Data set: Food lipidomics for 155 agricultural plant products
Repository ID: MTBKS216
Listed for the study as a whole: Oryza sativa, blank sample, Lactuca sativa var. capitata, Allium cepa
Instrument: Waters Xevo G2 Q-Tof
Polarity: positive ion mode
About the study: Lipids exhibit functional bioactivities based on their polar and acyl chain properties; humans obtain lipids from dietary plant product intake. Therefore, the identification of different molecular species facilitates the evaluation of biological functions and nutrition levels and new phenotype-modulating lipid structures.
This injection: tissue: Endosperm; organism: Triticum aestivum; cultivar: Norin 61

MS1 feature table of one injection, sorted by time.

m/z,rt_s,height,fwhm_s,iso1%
187.1006,109,6.8e2,12,-
215.1305,109,6.4e2,23,-
199.1700,109,8.8e2,7,-
244.1523,109,7.4e2,9,-
281.2502,110,8.1e2,4,-
139.0496,110,8.0e2,16,-
239.1252,110,7.8e2,16,-
137.0983,110,6.4e2,6,-
283.1562,110,7.5e2,16,-
323.2812,110,7.2e2,5,-
517.3296,110,7.2e2,5,-
271.1551,110,7.0e2,10,-
318.1914,111,7.2e2,9,-
227.1976,111,7.1e2,6,-
165.0913,111,6.5e2,8,-
255.2303,111,5.9e2,16,-
213.1484,112,1.0e3,7,-
269.2493,113,1.2e3,7,25
275.2567,113,8.1e2,11,-
272.1521,113,6.2e2,12,-
229.1470,114,1.2e3,10,-
318.1976,114,8.1e2,8,-
245.1498,114,7.3e2,7,-
394.3511,114,7.1e2,6,-
255.1971,114,6.8e2,6,-
179.1073,114,6.5e2,9,-
256.1645,114,6.2e2,5,-
257.1402,114,5.9e2,7,-
245.1363,114,5.8e2,7,-
548.3786,116,1.8e3,4,-
337.2801,116,1.7e3,5,-
241.1379,117,9.6e2,7,-
193.1237,117,7.6e2,14,-
139.0725,119,8.8e2,14,-
141.0886,120,1.3e3,2,-
246.1715,120,9.4e2,24,-
267.1167,120,9.3e2,4,-
237.1478,120,7.9e2,6,-
274.1660,120,7.5e2,6,-
225.1096,120,7.1e2,9,-
